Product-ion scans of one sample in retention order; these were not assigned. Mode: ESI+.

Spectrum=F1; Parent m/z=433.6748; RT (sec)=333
mz=160.0928 | rel=22
mz=189.0288 | rel=4
mz=207.0755 | rel=3
mz=217.0646 | rel=100
mz=218.0638 | rel=12
mz=233.0146 | rel=4
mz=247.0766 | rel=6
mz=263.1295 | rel=4
mz=265.1051 | rel=4
mz=302.0747 | rel=35
mz=303.0452 | rel=12
mz=333.0502 | rel=4
mz=373.0386 | rel=3
mz=375.1260 | rel=7
mz=387.1536 | rel=4
mz=389.1339 | rel=7
mz=397.1621 | rel=4
mz=414.1421 | rel=8
mz=415.1018 | rel=31
mz=416.1836 | rel=11
mz=417.1872 | rel=12

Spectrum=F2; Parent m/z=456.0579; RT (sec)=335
mz=136.0682 | rel=5
mz=204.0666 | rel=22
mz=205.0843 | rel=3
mz=224.0863 | rel=3
mz=234.0384 | rel=5
mz=247.0486 | rel=8
mz=249.0628 | rel=5
mz=252.0692 | rel=32
mz=253.1048 | rel=6
mz=264.0449 | rel=13
mz=265.0346 | rel=3
mz=268.0741 | rel=9
mz=269.1103 | rel=3
mz=270.0818 | rel=100
mz=271.0852 | rel=12
mz=282.0509 | rel=7
mz=324.1283 | rel=7
mz=342.0471 | rel=9
mz=389.9866 | rel=5
mz=390.1656 | rel=4
mz=391.1050 | rel=5
mz=419.1797 | rel=5
mz=420.1443 | rel=6
mz=421.1237 | rel=5
mz=436.2013 | rel=12
mz=437.1551 | rel=11
mz=438.1549 | rel=20
mz=439.0600 | rel=13

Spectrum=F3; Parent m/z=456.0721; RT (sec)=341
mz=204.0503 | rel=15
mz=205.0665 | rel=4
mz=234.1141 | rel=3
mz=246.0713 | rel=3
mz=247.0458 | rel=3
mz=252.0728 | rel=21
mz=264.0880 | rel=28
mz=268.1208 | rel=7
mz=269.0601 | rel=6
mz=270.0843 | rel=100
mz=271.0652 | rel=9
mz=280.0377 | rel=4
mz=282.0924 | rel=7
mz=342.0858 | rel=4
mz=368.0579 | rel=3
mz=419.1925 | rel=9
mz=420.1815 | rel=8
mz=436.1120 | rel=7
mz=437.1950 | rel=16
mz=438.1293 | rel=13
mz=439.1464 | rel=7

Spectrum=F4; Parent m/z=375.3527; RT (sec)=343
mz=158.0200 | rel=5
mz=159.1059 | rel=5
mz=171.0278 | rel=5
mz=187.0639 | rel=22
mz=201.1036 | rel=16
mz=229.0116 | rel=5
mz=238.0852 | rel=5
mz=247.0638 | rel=29
mz=251.0576 | rel=6
mz=266.8349 | rel=5
mz=270.2423 | rel=5
mz=273.1228 | rel=6
mz=283.0266 | rel=5
mz=298.9345 | rel=6
mz=301.1849 | rel=8
mz=303.0234 | rel=9
mz=311.2656 | rel=5
mz=314.9936 | rel=34
mz=317.0835 | rel=21
mz=318.0755 | rel=6
mz=330.0111 | rel=6
mz=339.0318 | rel=6
mz=345.2742 | rel=5
mz=346.1338 | rel=5
mz=356.1084 | rel=13
mz=357.0724 | rel=100
mz=358.0676 | rel=19
mz=359.0603 | rel=5

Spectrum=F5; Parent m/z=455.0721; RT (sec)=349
mz=204.0353 | rel=6
mz=245.0182 | rel=10
mz=250.1024 | rel=7
mz=251.0854 | rel=8
mz=252.1020 | rel=6
mz=257.1106 | rel=11
mz=260.0581 | rel=5
mz=264.0705 | rel=21
mz=267.0779 | rel=7
mz=270.0830 | rel=10
mz=280.0901 | rel=18
mz=282.1061 | rel=6
mz=306.0674 | rel=11
mz=313.1266 | rel=100
mz=314.1422 | rel=14
mz=331.1234 | rel=50
mz=332.0827 | rel=9
mz=341.9961 | rel=7
mz=390.0057 | rel=7
mz=398.1486 | rel=12
mz=417.0945 | rel=11
mz=419.1663 | rel=9
mz=421.2014 | rel=7
mz=427.1964 | rel=11
mz=435.1506 | rel=37
mz=436.0839 | rel=7
mz=437.1305 | rel=19
mz=438.1834 | rel=13

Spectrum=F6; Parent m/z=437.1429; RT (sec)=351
mz=187.0417 | rel=6
mz=194.0410 | rel=5
mz=199.1140 | rel=5
mz=204.0856 | rel=5
mz=215.0474 | rel=6
mz=231.0329 | rel=8
mz=247.0576 | rel=5
mz=249.0413 | rel=38
mz=264.0526 | rel=7
mz=317.1416 | rel=5
mz=335.0966 | rel=6
mz=344.1981 | rel=6
mz=375.1408 | rel=30
mz=376.1208 | rel=5
mz=377.1400 | rel=11
mz=389.1972 | rel=10
mz=390.2422 | rel=8
mz=391.1969 | rel=13
mz=392.0168 | rel=8
mz=399.1635 | rel=6
mz=401.1780 | rel=6
mz=405.1528 | rel=100
mz=406.2255 | rel=32
mz=417.1463 | rel=31
mz=418.1786 | rel=22
mz=419.1792 | rel=51
mz=420.2016 | rel=13
mz=421.1537 | rel=28

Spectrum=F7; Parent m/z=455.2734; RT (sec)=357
mz=280.0532 | rel=4
mz=313.1294 | rel=31
mz=314.1538 | rel=6
mz=321.1638 | rel=8
mz=331.1353 | rel=43
mz=332.1658 | rel=9
mz=349.1404 | rel=100
mz=350.1147 | rel=18
mz=437.1684 | rel=3

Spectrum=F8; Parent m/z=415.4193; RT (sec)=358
mz=141.0839 | rel=3
mz=160.0786 | rel=10
mz=169.0548 | rel=6
mz=189.0677 | rel=4
mz=199.0821 | rel=7
mz=217.0700 | rel=21
mz=238.1173 | rel=12
mz=302.0831 | rel=100
mz=303.1391 | rel=16
mz=312.1250 | rel=60
mz=313.1272 | rel=9
mz=330.1634 | rel=7
mz=358.1560 | rel=6
mz=397.1781 | rel=4

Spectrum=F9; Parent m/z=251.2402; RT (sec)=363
mz=111.0790 | rel=5
mz=129.0381 | rel=4
mz=131.1245 | rel=4
mz=135.1173 | rel=5
mz=139.0640 | rel=69
mz=142.0349 | rel=4
mz=145.0711 | rel=26
mz=149.0688 | rel=3
mz=157.0912 | rel=6
mz=159.0526 | rel=6
mz=161.0376 | rel=4
mz=163.0988 | rel=8
mz=167.0330 | rel=11
mz=168.0715 | rel=11
mz=173.0739 | rel=22
mz=174.1150 | rel=10
mz=176.0627 | rel=4
mz=177.0835 | rel=21
mz=187.0622 | rel=5
mz=189.0905 | rel=14
mz=190.0883 | rel=8
mz=191.0931 | rel=4
mz=201.0011 | rel=9
mz=205.0697 | rel=100
mz=209.0919 | rel=16
mz=215.0645 | rel=6
mz=218.0127 | rel=4
mz=233.0478 | rel=60

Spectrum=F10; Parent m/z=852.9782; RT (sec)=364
mz=398.2775 | rel=17
mz=399.3206 | rel=11
mz=439.1351 | rel=3
mz=455.1553 | rel=8
mz=456.1722 | rel=5
mz=560.3317 | rel=4
mz=706.4052 | rel=100
mz=707.3903 | rel=48
mz=708.3068 | rel=7

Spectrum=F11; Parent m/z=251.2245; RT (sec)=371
mz=111.1052 | rel=5
mz=117.0733 | rel=6
mz=139.0250 | rel=71
mz=141.0487 | rel=4
mz=145.1012 | rel=14
mz=151.0670 | rel=6
mz=157.0651 | rel=6
mz=158.9782 | rel=4
mz=161.0552 | rel=4
mz=163.0759 | rel=10
mz=167.0810 | rel=8
mz=167.9973 | rel=11
mz=173.0723 | rel=23
mz=174.1326 | rel=9
mz=177.0659 | rel=13
mz=180.0368 | rel=7
mz=187.0446 | rel=6
mz=189.1134 | rel=16
mz=190.1006 | rel=5
mz=193.0200 | rel=5
mz=201.0399 | rel=12
mz=203.0294 | rel=5
mz=205.0721 | rel=100
mz=208.0855 | rel=7
mz=209.0451 | rel=17
mz=215.0430 | rel=6
mz=220.9720 | rel=4
mz=233.0996 | rel=69

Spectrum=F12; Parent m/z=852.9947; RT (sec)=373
mz=398.3505 | rel=21
mz=399.3303 | rel=5
mz=423.2177 | rel=20
mz=425.1351 | rel=9
mz=435.1397 | rel=4
mz=437.1855 | rel=87
mz=438.1683 | rel=22
mz=439.2086 | rel=24
mz=440.2561 | rel=6
mz=451.1329 | rel=17
mz=452.1711 | rel=3
mz=453.1554 | rel=11
mz=455.2103 | rel=10
mz=456.2774 | rel=4
mz=561.2297 | rel=3
mz=704.3790 | rel=4
mz=706.3957 | rel=100
mz=707.4013 | rel=46
mz=708.4380 | rel=10
mz=814.1710 | rel=6
mz=816.1818 | rel=3
mz=832.9370 | rel=3
mz=834.2148 | rel=4
mz=850.3948 | rel=6

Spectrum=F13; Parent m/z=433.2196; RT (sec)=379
mz=247.0257 | rel=100
mz=248.0546 | rel=14
mz=415.1916 | rel=10

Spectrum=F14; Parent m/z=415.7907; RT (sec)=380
mz=171.1603 | rel=4
mz=199.0619 | rel=8
mz=217.0538 | rel=4
mz=238.1192 | rel=12
mz=302.0989 | rel=100
mz=303.0792 | rel=14
mz=304.1351 | rel=27
mz=312.1221 | rel=43
mz=313.1127 | rel=13
mz=314.1207 | rel=3
mz=330.1426 | rel=8
mz=358.1714 | rel=6
mz=397.1327 | rel=7

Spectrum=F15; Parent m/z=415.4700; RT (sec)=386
mz=199.0951 | rel=3
mz=217.0813 | rel=3
mz=302.0962 | rel=100
mz=303.0782 | rel=19
mz=312.1422 | rel=18
mz=313.1400 | rel=5

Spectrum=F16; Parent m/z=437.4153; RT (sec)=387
mz=323.1169 | rel=4
mz=380.0842 | rel=4
mz=393.2264 | rel=4
mz=401.1814 | rel=100
mz=402.1426 | rel=25
mz=403.1617 | rel=6
mz=409.1923 | rel=18
mz=410.2191 | rel=5
mz=419.1428 | rel=12
mz=420.1989 | rel=4

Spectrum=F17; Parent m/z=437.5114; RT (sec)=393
mz=211.0800 | rel=5
mz=323.0831 | rel=3
mz=380.1404 | rel=7
mz=393.1964 | rel=3
mz=401.1460 | rel=100
mz=402.1564 | rel=25
mz=403.1914 | rel=10
mz=409.1475 | rel=9
mz=419.1525 | rel=16
mz=420.1810 | rel=4

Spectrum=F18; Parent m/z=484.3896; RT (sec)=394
mz=280.0907 | rel=46
mz=281.1057 | rel=9
mz=298.0663 | rel=100
mz=299.0658 | rel=14
mz=442.1286 | rel=3
mz=466.1445 | rel=27
mz=467.1024 | rel=7

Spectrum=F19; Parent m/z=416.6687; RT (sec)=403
mz=134.1056 | rel=7
mz=219.0690 | rel=13
mz=238.0847 | rel=3
mz=302.1313 | rel=5
mz=304.1081 | rel=100
mz=305.0855 | rel=15
mz=312.0970 | rel=4
mz=314.1086 | rel=4
mz=329.1715 | rel=3
mz=360.1682 | rel=3

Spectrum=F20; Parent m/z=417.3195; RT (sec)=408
mz=134.0965 | rel=10
mz=219.0433 | rel=11
mz=303.0644 | rel=3
mz=304.1001 | rel=100
mz=305.1082 | rel=20
mz=360.1083 | rel=4

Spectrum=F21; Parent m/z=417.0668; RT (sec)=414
mz=134.1217 | rel=5
mz=199.1216 | rel=3
mz=219.0925 | rel=11
mz=238.1666 | rel=6
mz=256.1366 | rel=3
mz=302.1422 | rel=26
mz=303.1281 | rel=5
mz=304.0915 | rel=100
mz=305.0850 | rel=14
mz=312.1642 | rel=16
mz=330.1191 | rel=3
mz=360.1684 | rel=4

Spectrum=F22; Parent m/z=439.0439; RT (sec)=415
mz=211.0292 | rel=3
mz=256.9957 | rel=5
mz=259.0104 | rel=5
mz=269.1882 | rel=3
mz=278.1635 | rel=4
mz=297.0598 | rel=3
mz=306.0945 | rel=14
mz=307.0395 | rel=6
mz=312.0706 | rel=5
mz=380.2017 | rel=4
mz=382.1028 | rel=11
mz=401.1639 | rel=58
mz=402.1669 | rel=12
mz=403.1635 | rel=100
mz=404.1698 | rel=23
mz=409.1653 | rel=7
mz=411.2615 | rel=15
mz=412.2152 | rel=5
mz=419.1136 | rel=12
mz=421.1953 | rel=12
mz=422.1239 | rel=4

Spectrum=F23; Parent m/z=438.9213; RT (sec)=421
mz=211.0612 | rel=6
mz=232.9498 | rel=3
mz=257.0685 | rel=7
mz=269.0611 | rel=3
mz=281.1080 | rel=3
mz=306.1006 | rel=16
mz=307.1525 | rel=7
mz=312.0378 | rel=4
mz=327.1191 | rel=3
mz=349.2065 | rel=3
mz=351.1190 | rel=4
mz=354.1882 | rel=4
mz=367.2293 | rel=3
mz=382.1289 | rel=12
mz=401.1631 | rel=58
mz=402.1276 | rel=14
mz=403.1998 | rel=100
mz=404.1611 | rel=25
mz=409.1971 | rel=5
mz=411.2014 | rel=26
mz=412.2262 | rel=6
mz=419.2025 | rel=18
mz=420.2151 | rel=10
mz=421.1978 | rel=24
mz=422.3001 | rel=6

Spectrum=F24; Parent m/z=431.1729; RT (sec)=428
mz=219.0491 | rel=11
mz=252.1552 | rel=5
mz=270.1667 | rel=3
mz=318.1218 | rel=100
mz=319.1265 | rel=18
mz=413.1719 | rel=3

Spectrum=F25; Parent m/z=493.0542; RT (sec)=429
mz=245.0123 | rel=22
mz=246.0006 | rel=3
mz=261.0159 | rel=100
mz=262.0721 | rel=21
mz=263.0339 | rel=23
mz=320.1158 | rel=7
mz=331.1020 | rel=5
mz=347.0086 | rel=5
mz=361.0481 | rel=5
mz=375.1417 | rel=4
mz=389.0321 | rel=5
mz=401.1602 | rel=4
mz=419.1746 | rel=4
mz=431.1664 | rel=7
mz=432.1160 | rel=5
mz=437.2916 | rel=5
mz=439.1932 | rel=10
mz=440.2396 | rel=3
mz=455.2293 | rel=9
mz=457.2082 | rel=9
mz=458.1950 | rel=4
mz=465.0979 | rel=4
mz=473.1744 | rel=24
mz=474.2700 | rel=9
mz=475.1597 | rel=11
mz=475.9966 | rel=5
mz=476.2501 | rel=6
mz=477.1375 | rel=5

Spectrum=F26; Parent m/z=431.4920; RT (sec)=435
mz=140.0097 | rel=4
mz=191.0616 | rel=4
mz=213.1412 | rel=5
mz=219.0756 | rel=16
mz=244.0277 | rel=3
mz=245.0253 | rel=22
mz=247.0780 | rel=7
mz=252.1728 | rel=7
mz=270.1509 | rel=4
mz=304.1273 | rel=47
mz=305.1147 | rel=7
mz=317.0940 | rel=4
mz=318.0988 | rel=100
mz=319.1481 | rel=12
mz=341.0705 | rel=6
mz=354.9297 | rel=4
mz=371.2227 | rel=5
mz=373.0763 | rel=5
mz=375.0679 | rel=5
mz=376.1454 | rel=4
mz=395.1725 | rel=6
mz=397.0948 | rel=3
mz=401.0818 | rel=3
mz=403.3018 | rel=5
mz=412.2599 | rel=7
mz=413.2190 | rel=20
mz=414.1089 | rel=6
mz=415.0656 | rel=9

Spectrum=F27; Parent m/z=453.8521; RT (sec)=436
mz=221.2054 | rel=10
mz=229.1015 | rel=7
mz=269.1086 | rel=4
mz=279.1138 | rel=10
mz=281.0981 | rel=4
mz=293.0556 | rel=5
mz=297.1777 | rel=4
mz=307.1587 | rel=6
mz=309.1298 | rel=9
mz=311.0977 | rel=6
mz=319.1393 | rel=5
mz=323.1031 | rel=6
mz=337.1428 | rel=5
mz=349.1512 | rel=4
mz=365.1287 | rel=6
mz=377.2515 | rel=5
mz=383.1278 | rel=5
mz=401.2616 | rel=13
mz=407.2271 | rel=9
mz=417.1922 | rel=23
mz=418.1766 | rel=6
mz=419.2082 | rel=40
mz=424.1639 | rel=4
mz=425.2720 | rel=6
mz=434.2007 | rel=4
mz=435.2011 | rel=100
mz=436.1867 | rel=28
mz=437.2099 | rel=52

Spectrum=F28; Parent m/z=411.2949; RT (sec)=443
mz=167.0531 | rel=4
mz=223.0729 | rel=4
mz=224.0528 | rel=3
mz=281.1254 | rel=15
mz=283.0257 | rel=4
mz=283.1769 | rel=3
mz=319.2596 | rel=6
mz=337.1884 | rel=15
mz=338.2061 | rel=4
mz=349.2430 | rel=100
mz=350.2723 | rel=20
mz=351.0952 | rel=5
mz=367.1813 | rel=3
mz=374.0240 | rel=3
mz=375.1864 | rel=6
mz=391.1530 | rel=4
mz=392.1423 | rel=8
mz=393.1914 | rel=97
mz=394.2480 | rel=21
mz=395.2074 | rel=5

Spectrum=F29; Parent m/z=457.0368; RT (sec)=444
mz=213.0496 | rel=5
mz=267.1092 | rel=5
mz=281.1118 | rel=6
mz=289.0664 | rel=4
mz=311.2199 | rel=9
mz=339.1841 | rel=4
mz=349.0652 | rel=4
mz=351.1660 | rel=5
mz=359.2552 | rel=5
mz=363.1491 | rel=6
mz=367.1061 | rel=7
mz=369.1510 | rel=6
mz=385.2174 | rel=5
mz=395.1618 | rel=5
mz=401.2001 | rel=7
mz=403.2684 | rel=8
mz=407.2752 | rel=11
mz=409.1966 | rel=7
mz=419.2269 | rel=39
mz=420.2158 | rel=12
mz=421.1797 | rel=32
mz=422.2280 | rel=7
mz=425.2347 | rel=4
mz=437.2056 | rel=100
mz=437.8246 | rel=5
mz=438.2156 | rel=34
mz=439.1776 | rel=56
mz=440.2473 | rel=15

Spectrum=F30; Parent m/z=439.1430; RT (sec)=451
mz=263.0936 | rel=6
mz=279.0503 | rel=7
mz=281.1053 | rel=10
mz=305.1589 | rel=7
mz=306.0601 | rel=12
mz=307.1048 | rel=18
mz=309.1515 | rel=10
mz=311.1702 | rel=7
mz=321.1938 | rel=12
mz=323.1385 | rel=9
mz=337.1587 | rel=8
mz=341.2119 | rel=8
mz=349.1479 | rel=7
mz=382.1324 | rel=8
mz=385.1863 | rel=7
mz=391.2197 | rel=7
mz=392.1716 | rel=8
mz=393.2238 | rel=11
mz=401.1440 | rel=67
mz=402.1890 | rel=22
mz=403.1928 | rel=100
mz=404.1387 | rel=19
mz=409.2395 | rel=23
mz=411.1860 | rel=27
mz=419.1985 | rel=83
mz=420.2297 | rel=24
mz=421.2276 | rel=72
mz=422.2378 | rel=26

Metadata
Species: Fungi
MS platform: amaZon X
Preparation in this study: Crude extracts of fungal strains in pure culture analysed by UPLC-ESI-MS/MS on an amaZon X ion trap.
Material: crude extract of pure fungal culture
Method: UPLC-ESI-MS/MS, amaZon X
Setting: root endosphere isolate
Title: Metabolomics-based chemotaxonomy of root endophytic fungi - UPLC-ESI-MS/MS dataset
